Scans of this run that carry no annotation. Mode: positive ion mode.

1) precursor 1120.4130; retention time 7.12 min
128.9500 10
130.0507 8
232.1575 9
252.8723 9
265.9662 8
387.7281 9
411.1019 8
426.3985 8
467.3627 8
472.0960 8
476.3594 8
478.3858 9
537.0323 9
537.3921 100
537.6598 9
538.3948 55
538.8266 8
539.3815 12
539.4182 22
540.4124 10
542.8734 9
601.3997 8

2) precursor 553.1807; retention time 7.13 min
130.9578 34
133.9769 52
171.0283 36
182.8877 39
227.1987 49
230.9762 43
285.1033 36
296.1618 32
365.2167 20
403.2023 44
419.1817 100
419.2567 29
420.3659 24
421.0681 27
421.1906 37
461.6787 52
488.9075 18
545.3428 33
550.6298 51
551.3502 65
551.3969 37
551.6159 30

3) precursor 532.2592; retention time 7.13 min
104.0678 26
104.9977 38
106.9976 31
108.0584 36
115.0206 28
116.0224 32
119.0453 38
119.0842 36
120.0844 41
129.0494 34
133.0340 36
143.0149 100
161.0238 28
213.1143 28
220.1208 32
294.6909 34
311.2238 33
372.9902 41
385.1612 26
403.1825 30
404.1980 26
406.8192 32

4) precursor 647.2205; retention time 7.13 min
121.0121 65
128.9544 51
132.0983 56
139.0014 63
152.9995 63
182.8984 53
189.1662 69
191.9465 76
221.0046 49
224.1014 56
291.1008 63
304.1440 69
347.1800 47
347.2919 62
348.1752 65
392.3044 57
408.3058 53
441.2894 100
475.3214 47
538.3766 60
543.3693 49
612.3770 49

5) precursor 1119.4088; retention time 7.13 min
172.1144 10
232.9556 7
311.9335 6
367.1972 7
368.6938 8
399.6653 7
439.1376 7
471.1190 9
473.8343 6
475.0785 8
478.9646 6
479.4090 7
537.3271 7
537.3915 100
538.0880 9
538.3962 26
539.3849 24
540.3810 7
541.3901 6
605.2955 7
607.3102 7
676.4095 8

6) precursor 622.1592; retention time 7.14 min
119.0192 35
144.9439 30
152.9294 35
170.9359 35
184.1333 34
184.9363 40
198.9468 33
210.9639 31
218.9707 37
241.9627 42
242.9524 56
256.9681 34
267.1813 35
290.0592 35
311.2975 37
409.1509 31
411.1569 45
413.1320 35
537.3917 63
539.3878 35
552.3460 31
579.3320 100

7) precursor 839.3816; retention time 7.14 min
159.9665 23
165.1351 27
227.1867 22
246.9665 18
257.2713 19
270.1270 29
322.1820 20
323.1616 27
325.2726 33
326.2719 21
392.2910 23
406.7228 16
487.2103 22
534.9401 18
537.3896 100
538.3833 44
538.3952 24
538.4125 31
543.3507 30
797.3821 17
837.4901 33
837.5400 25

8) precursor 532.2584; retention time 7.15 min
104.9978 17
107.0883 18
108.0129 19
115.0201 56
119.0193 19
119.0843 77
133.0287 15
133.0640 17
135.8634 16
143.0164 100
143.0477 22
159.0541 16
173.0490 19
181.0327 16
216.9854 44
217.9736 23
234.9962 26
253.0053 18
267.8260 19
293.0943 16
446.2316 17
527.2944 16

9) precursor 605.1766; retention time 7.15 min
188.1549 17
265.9629 10
284.1110 12
305.3811 12
307.2552 9
321.9394 11
325.2505 9
369.1986 9
376.9523 9
392.9775 12
441.0335 9
516.2789 13
522.1746 11
537.3914 100
537.5167 10
538.3874 49
539.3853 20
540.4092 13
541.3951 12
557.6541 9
602.5570 16
603.4081 55

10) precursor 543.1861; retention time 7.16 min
158.9588 74
164.9302 64
180.9451 64
181.9508 66
190.9416 76
216.9845 61
218.9794 69
220.9798 67
222.9928 63
224.9813 83
230.9973 76
231.9514 77
245.0095 59
266.2584 66
276.0770 80
345.8027 60
403.1387 97
437.1425 59
503.3237 61
538.3984 63
540.3936 69
541.3984 100

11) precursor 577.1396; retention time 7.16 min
137.1283 44
143.0215 53
163.0422 26
186.9474 22
187.9533 26
188.9529 34
234.1846 23
240.9564 100
241.9691 28
242.9608 79
318.7903 29
319.0711 21
349.3128 39
372.1607 38
387.2188 26
409.1533 50
411.1394 23
447.2496 32
501.5214 34
573.4242 24
575.4066 51
575.4523 28

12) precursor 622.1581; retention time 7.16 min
136.9349 36
158.0342 30
172.9731 37
186.9474 27
220.9930 25
240.9608 97
241.9587 31
242.9537 52
244.8413 25
310.3224 26
331.1100 27
411.1431 57
514.7019 30
537.3959 36
577.3481 25
578.3374 41
579.3473 100
579.4019 49
619.4311 45
620.3524 26
620.3987 29
620.4205 27

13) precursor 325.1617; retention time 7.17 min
101.1287 50
102.9138 40
117.1012 43
125.9460 39
130.9260 37
134.9411 100
136.9373 42
140.9984 42
142.9454 37
154.0020 38
158.9538 42
158.9763 44
160.9422 50
162.9371 71
165.0407 37
172.9364 40
172.9770 51
174.9997 40
190.9856 33
216.9875 44
259.0303 33
281.1398 33

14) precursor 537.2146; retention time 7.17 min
157.1024 34
180.9337 27
198.9686 25
229.8044 23
259.1297 27
342.9369 25
343.8553 24
369.2074 100
370.2108 41
374.7994 24
385.1859 25
393.8541 24
415.3583 24
429.3175 31
471.2391 25
478.1293 29
492.4174 25
509.7384 31
517.2610 27
526.8561 25
528.8131 26
533.5515 33

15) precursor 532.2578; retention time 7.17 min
105.0040 23
110.9765 14
115.0207 60
119.0846 17
131.0833 24
133.0319 21
135.0250 19
143.0175 100
144.0260 24
145.0192 22
149.0631 23
149.0801 21
261.1682 23
304.9332 10
385.1629 30
385.2672 17
424.4406 12
463.1688 16
475.4045 30
513.2628 17
529.3076 21
529.3625 24

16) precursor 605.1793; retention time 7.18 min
199.1409 9
224.9666 13
249.9565 11
300.0935 8
319.0677 8
339.2575 10
379.2397 15
423.1623 7
447.8224 7
522.2840 11
533.0092 8
537.3902 100
538.2787 10
538.4025 32
539.3979 23
540.4003 14
545.9619 11
546.8690 7
558.4020 9
559.3712 10
561.0482 8
603.4124 15

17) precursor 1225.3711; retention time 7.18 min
224.9516 6
240.9546 11
242.9612 11
409.0386 6
409.1480 15
409.2560 6
410.1491 8
411.1472 15
412.1542 10
537.3984 6
538.3931 17
539.3644 6
577.3288 100
578.3326 43
579.3284 43
580.3340 11
581.3287 9
709.3784 28
710.3891 10
711.3712 8
712.3799 10
713.3925 6

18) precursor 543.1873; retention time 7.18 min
120.9291 28
143.0049 30
160.9310 30
161.9513 32
162.9364 53
180.9420 26
184.8959 28
216.9809 33
221.9854 31
232.9529 30
233.0106 31
244.9878 26
245.0346 26
261.0395 26
263.0693 28
263.9092 30
273.0399 26
329.1104 52
509.1678 28
509.2756 33
540.3354 31
540.3939 100

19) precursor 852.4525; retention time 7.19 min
115.0151 34
143.0145 62
144.0159 32
158.9614 45
160.9423 28
161.0282 36
195.1671 28
201.0666 30
253.2967 36
286.9091 29
329.2111 59
332.2048 29
337.1090 30
338.3534 44
340.3765 100
342.2701 28
537.3895 53
537.3989 45
538.2556 46
538.4033 31
600.3901 32
601.4733 32

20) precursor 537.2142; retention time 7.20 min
110.9786 50
145.0136 57
160.0473 58
223.1315 56
226.1533 48
324.0966 45
349.9196 53
369.2103 100
370.2051 55
388.8421 46
443.8848 52
443.9687 48
448.2691 46
469.3789 44
479.5099 52
485.7756 58
495.0931 47
511.0874 50
511.3574 49
528.1041 49
529.7061 50
534.4024 54

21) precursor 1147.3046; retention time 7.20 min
184.0202 7
185.0211 25
213.7863 5
253.0751 5
265.0745 5
301.2013 5
319.1291 5
337.1415 12
338.1452 5
365.4151 5
388.2223 5
425.7620 5
471.2457 17
472.2513 6
498.9044 5
537.3931 5
593.1799 5
593.6259 5
633.2841 100
634.2802 25
635.2910 13
636.2746 6

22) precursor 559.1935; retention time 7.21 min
213.0188 73
250.9740 52
277.1796 92
306.9066 83
353.2971 69
362.1808 73
397.7028 88
444.1323 67
513.3846 75
514.3818 100
544.4470 21
557.4384 69

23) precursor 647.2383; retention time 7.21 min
121.0145 49
129.9895 38
137.0026 57
138.0131 40
139.0063 40
147.1196 47
158.9639 45
179.0593 52
189.1638 38
192.9795 40
212.9665 38
233.0744 44
235.0506 39
237.0657 43
242.9579 42
291.1224 100
303.1179 44
347.2553 43
349.1978 47
393.3093 48
538.3973 64
636.0359 42

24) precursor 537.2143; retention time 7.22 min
132.0238 30
184.8878 28
197.9686 25
216.9876 33
237.2495 25
246.1574 24
299.9246 25
325.9120 32
340.3287 25
369.2073 100
370.2133 42
385.1696 26
402.1765 26
403.3907 26
466.4169 25
472.4582 25
494.7786 27
505.2906 30
505.7336 30
521.1884 24
523.9000 28
535.3124 25

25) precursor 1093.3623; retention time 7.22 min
188.2014 5
240.9573 23
241.9642 6
242.9552 8
261.1135 5
357.1418 4
369.2562 4
388.1242 4
398.8983 4
409.1449 24
410.1478 8
411.1478 15
534.0113 5
567.2598 5
573.1434 5
577.3354 100
578.3328 29
578.6647 5
579.3325 44
580.3380 25
581.3335 14
828.0089 5

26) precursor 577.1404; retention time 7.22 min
105.8848 36
109.9619 27
133.9886 37
134.1015 33
143.0097 34
162.0273 26
170.9375 26
178.9288 24
188.9448 41
194.9586 30
231.0672 36
240.9558 100
241.9538 47
242.9533 47
265.2527 39
325.2800 37
387.1485 30
409.1400 64
410.1560 30
437.2884 28
454.4593 39
531.3471 29

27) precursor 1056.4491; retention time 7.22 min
537.3945 100
538.3979 83
539.3943 35
540.3954 10

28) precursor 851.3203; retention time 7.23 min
109.1038 22
115.0129 24
152.8484 22
163.0347 32
187.1599 34
205.8500 22
249.8464 32
280.1797 33
336.2326 26
337.1093 25
337.3100 29
339.0779 22
359.1682 31
392.8712 30
537.3881 90
538.3974 100
538.5373 28
539.4042 52
629.7571 25
672.8642 30
781.5855 27
828.6505 23

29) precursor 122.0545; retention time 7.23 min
106.0677 100
107.0729 53

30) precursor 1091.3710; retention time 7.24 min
121.9777 3
222.9238 4
226.9445 3
240.9586 13
240.9973 4
242.9617 9
301.9138 3
308.8978 3
363.0493 3
409.1461 27
410.1536 10
410.9496 4
411.1440 25
413.1390 5
485.6974 3
507.1499 3
577.3360 100
578.3383 24
579.3321 34
580.3380 13
580.4482 4
581.3353 3

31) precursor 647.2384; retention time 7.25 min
121.0171 57
124.9855 68
137.0075 56
147.1169 69
172.0011 49
235.0455 59
247.0205 56
283.1798 51
289.0780 61
291.1106 100
292.1179 92
325.2806 69
347.1780 57
406.9008 57
425.2085 52
441.2873 88
481.4259 64
537.3831 75
562.3701 56
578.3354 56
625.5300 64
645.3719 59

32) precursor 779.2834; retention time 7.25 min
197.1130 57
255.2204 52
262.1119 72
263.1214 52
267.1008 60
326.2325 75
358.8484 52
400.2039 83
405.2284 60
405.3445 42
415.4483 67
460.7314 70
479.2624 58
515.2632 53
526.3318 62
537.3880 100
539.3978 38
581.3212 62
596.3602 52
733.2007 67
755.8786 42
777.5637 58

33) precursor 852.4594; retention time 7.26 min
100.9789 20
111.9812 31
121.1044 21
123.1124 24
143.0175 56
158.9792 26
178.9504 21
182.8910 27
200.8582 26
270.9799 26
329.2146 45
336.2624 20
337.0941 42
338.3401 28
341.0825 24
345.2375 26
454.3499 22
537.3914 100
538.3120 31
538.3951 35
539.3906 24
833.7934 24

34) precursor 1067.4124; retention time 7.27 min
265.9668 9
437.0644 7
447.3642 7
455.3005 9
480.5441 8
501.2863 9
537.3947 20
538.3931 14
550.5016 7
552.0437 7
552.4161 8
553.0917 7
553.2559 8
553.3691 100
553.4943 8
554.2514 15
554.2924 8
554.3666 40
555.2594 11
555.3677 29
625.0073 9
918.7598 7

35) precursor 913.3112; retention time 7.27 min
143.0123 5
210.0867 5
215.1361 5
221.9768 5
243.0654 9
245.0661 5
246.8421 6
259.1750 5
271.9988 5
285.1223 6
300.1457 7
385.3069 5
397.2510 5
397.7351 5
399.2101 100
400.2089 31
401.2131 19
403.2755 5
428.8895 5
537.3862 12
538.4116 5
539.3942 7

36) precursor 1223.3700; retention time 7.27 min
240.9564 12
240.9985 5
242.9521 11
281.9419 4
409.1507 24
409.2164 6
410.1523 6
411.1390 13
413.1554 5
537.3922 18
538.3965 8
577.3334 100
578.3373 37
579.3321 46
580.3380 17
581.3254 8
616.8293 4
653.3037 5
709.3761 19
710.3864 19
711.3824 15
712.3860 12

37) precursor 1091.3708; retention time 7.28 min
179.1448 5
184.8935 6
240.9577 35
242.9539 13
400.2556 5
409.1493 29
410.1519 18
410.2075 5
411.1465 18
412.1492 11
414.0389 6
432.2387 5
499.3187 5
537.4111 11
543.8674 6
577.3329 100
577.6364 5
578.3331 30
579.3318 52
580.3376 22
581.3337 5
582.3244 6

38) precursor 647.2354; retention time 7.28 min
121.0171 51
130.1713 54
131.1633 100
137.0061 58
138.0087 42
147.1156 100
172.0141 51
235.0479 46
236.0528 51
291.1146 74
292.1111 41
317.1049 44
341.1853 51
347.1802 81
348.1874 48
391.3044 47
441.2868 58
442.2934 43
531.4857 43
537.3904 46
560.6533 42
591.3801 45

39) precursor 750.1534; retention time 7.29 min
147.1171 8
176.9879 7
352.0895 8
387.1852 8
446.4838 6
489.1622 12
538.4446 7
579.3300 6
611.3239 7
633.4280 8
659.2932 8
679.4571 9
693.3455 22
694.3497 8
695.3466 25
696.3151 7
696.3624 8
707.9669 6
709.3781 100
710.3795 54
711.3760 61
712.3740 31

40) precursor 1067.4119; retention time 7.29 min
129.9963 11
154.1305 10
236.9399 10
265.9694 11
274.1261 10
330.2558 10
343.6779 13
371.2244 11
437.1966 10
537.3854 31
538.3992 25
543.3743 10
543.8801 9
548.1727 9
551.4105 28
553.2523 27
553.3674 100
554.2595 11
554.3676 30
555.3633 34
556.3784 13
556.4234 11

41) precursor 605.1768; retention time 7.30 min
111.0435 10
222.9946 9
225.2113 10
288.1002 11
302.1863 11
319.2204 9
337.8876 9
460.0298 13
488.1117 12
503.1273 10
529.1882 9
537.3412 12
537.3904 100
537.5029 9
538.3892 34
539.3966 11
540.3842 10
544.3536 12
580.6960 13
603.2935 12
603.3710 9
603.4160 12

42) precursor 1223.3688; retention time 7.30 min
224.9515 3
240.9611 12
242.9592 5
409.1460 14
410.1524 6
411.1444 7
451.2740 3
490.3480 3
515.8720 3
537.3855 13
551.4534 3
559.8182 3
577.3353 100
578.3353 17
579.3307 42
580.3319 14
581.3331 6
632.3515 3
709.3771 17
710.3821 8
711.3809 12
712.3809 4

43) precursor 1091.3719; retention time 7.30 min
207.1197 7
240.9568 37
242.9562 17
357.3184 7
359.3831 7
390.9915 6
408.9498 6
409.1436 53
410.1539 9
411.1471 24
412.1410 17
424.2845 8
476.2812 7
543.8662 8
545.3664 6
558.5051 6
563.7476 6
577.3320 100
578.3312 28
579.3284 57
580.3290 17
581.3354 15

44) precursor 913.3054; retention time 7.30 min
129.9872 11
197.9601 10
203.0354 13
239.9918 10
243.0725 11
287.0842 13
295.0568 10
301.1389 10
323.1153 12
333.1084 11
358.3094 11
372.1837 11
395.2692 13
398.2583 10
399.2101 100
400.2166 20
401.1978 28
537.3906 22
538.4045 10
627.3915 10
741.5163 10
869.5331 10

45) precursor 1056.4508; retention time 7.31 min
537.3935 100
538.3979 86
539.3945 38
540.3953 9

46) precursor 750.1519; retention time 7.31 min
210.2592 9
237.1083 7
271.0995 7
317.0443 7
333.0706 12
521.2166 9
539.4009 7
559.4742 7
631.4194 8
653.2957 9
653.3304 11
654.3219 7
693.3511 25
694.3509 12
695.3504 15
709.3753 100
710.3828 78
710.5034 7
711.3829 84
712.3629 16
713.3839 9
748.5402 7

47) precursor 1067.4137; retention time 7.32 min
143.0191 9
197.9712 10
274.8910 10
322.3000 10
345.1404 9
388.7789 10
417.8156 10
537.3986 20
538.3966 17
538.4767 10
539.3916 15
549.3707 11
551.4017 29
552.4131 12
553.2554 24
553.3614 100
553.4741 12
554.0830 9
554.3749 50
555.2762 11
555.3474 20
555.3672 20

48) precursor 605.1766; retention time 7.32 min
113.1147 9
184.8931 8
221.1320 12
247.8682 12
268.9280 11
326.1741 12
369.2406 10
371.3700 12
372.7751 9
381.2769 9
431.9563 15
437.3296 11
438.3457 10
535.9028 13
537.3904 100
538.3951 18
539.2529 9
539.4150 14
540.3970 17
563.2419 11
603.3374 11
603.4432 46

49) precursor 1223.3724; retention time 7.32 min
202.1317 5
204.0064 5
240.9593 11
242.9564 7
364.9431 5
387.3322 5
409.1447 21
410.1604 7
477.3284 5
511.6989 4
537.3893 17
538.4016 6
577.3335 100
577.5587 5
578.3347 56
579.3285 39
580.3349 20
581.3382 12
709.3769 29
710.3819 15
711.3752 14
712.3773 9

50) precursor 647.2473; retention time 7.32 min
123.0105 43
129.9826 52
130.1568 100
132.9882 53
133.9954 50
135.0087 57
137.9966 47
147.1085 44
153.0033 56
189.1663 43
235.0471 43
291.1057 43
313.0876 47
347.1735 64
348.1792 48
357.1490 54
359.1189 43
361.1055 51
416.1533 44
538.3906 46
561.3978 55
645.5067 44

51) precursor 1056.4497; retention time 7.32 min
537.3937 100
538.3972 86
539.3962 35
540.3982 9
541.4008 2

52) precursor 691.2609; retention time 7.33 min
116.9332 56
158.9612 41
226.9499 53
247.9810 44
277.1494 51
295.1627 52
311.3082 43
318.8542 41
327.1057 45
367.0906 44
473.2844 37
537.4111 100
539.3969 38
545.6591 47
573.3341 43
588.7812 43
621.4185 71
628.4087 38
629.6816 38
650.4158 53
672.3010 42
689.3600 40

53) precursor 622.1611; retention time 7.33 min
108.9104 44
124.9251 43
168.9447 51
170.9321 40
182.9434 63
198.9385 80
206.9707 52
232.9800 49
240.9540 49
241.9690 52
242.9535 84
244.9534 41
410.1594 41
468.6586 42
537.3873 93
538.3951 100
538.4352 44
555.3252 46
578.3313 73
579.3261 89
595.3431 50
619.4341 43

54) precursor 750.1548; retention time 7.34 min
147.1204 7
196.8943 6
237.0928 6
240.9549 8
281.8907 6
334.0713 7
387.2169 6
431.1180 7
493.0217 6
496.3195 7
521.2148 6
537.3851 9
653.3131 9
693.3459 35
695.3506 15
696.3420 9
697.3280 11
709.3736 100
710.3821 41
711.3727 64
712.3793 20
747.8589 6

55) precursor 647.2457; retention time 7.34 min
123.0037 37
133.1028 40
138.0175 39
147.1170 47
155.0037 35
235.0465 42
236.0520 75
291.1107 100
292.1059 35
306.8607 36
338.0811 35
347.1775 60
368.8005 42
385.2156 65
393.2887 37
403.2500 42
420.2351 37
441.2939 40
504.5293 35
537.4105 47
561.4059 54
577.2999 41

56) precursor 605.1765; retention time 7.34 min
151.1085 7
251.1690 6
327.2242 6
353.8052 6
386.2162 7
415.0493 6
435.2589 6
470.3313 7
485.3711 7
519.1584 6
537.3928 100
537.5036 6
538.3990 12
539.3989 12
550.3362 6
557.2680 6
562.3962 6
577.3334 6
601.6625 6
602.7516 7
603.2794 7
603.4326 27

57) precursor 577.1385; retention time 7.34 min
116.0352 43
143.0142 27
168.9387 29
186.9608 41
196.9502 33
198.9383 42
214.1469 55
224.9482 33
240.9580 75
241.9657 38
242.9534 100
371.1632 28
406.9313 23
409.1352 79
411.1371 37
411.1794 40
501.3870 40
523.2841 25
524.9472 36
563.2744 49
575.3743 60
575.4065 33

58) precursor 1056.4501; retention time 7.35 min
537.3931 100
538.3962 92
539.3947 39
540.3948 12
541.3969 2

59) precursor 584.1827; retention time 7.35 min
96.1107 100
143.0118 59
200.8969 22
244.9593 63
264.8213 8
289.7168 38
335.2145 48
397.1822 54
413.1417 43
501.3612 54
502.0513 86
510.3666 100
529.3019 41
556.2255 41
581.3622 57
581.6261 22
582.5576 51

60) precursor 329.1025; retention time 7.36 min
95.0463 55
113.0764 49
116.9287 50
134.9450 70
136.9626 57
144.9357 67
147.0141 53
150.9470 48
164.9253 57
180.9512 48
182.0567 49
182.9574 77
192.9706 57
216.9929 80
219.0028 53
222.9911 67
231.1029 48
237.1140 49
240.2688 100
245.0152 48
252.9699 54
256.0243 48

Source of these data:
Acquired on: maXis
Run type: standard
Method: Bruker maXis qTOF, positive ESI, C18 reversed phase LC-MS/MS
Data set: NIH Natural Products Library
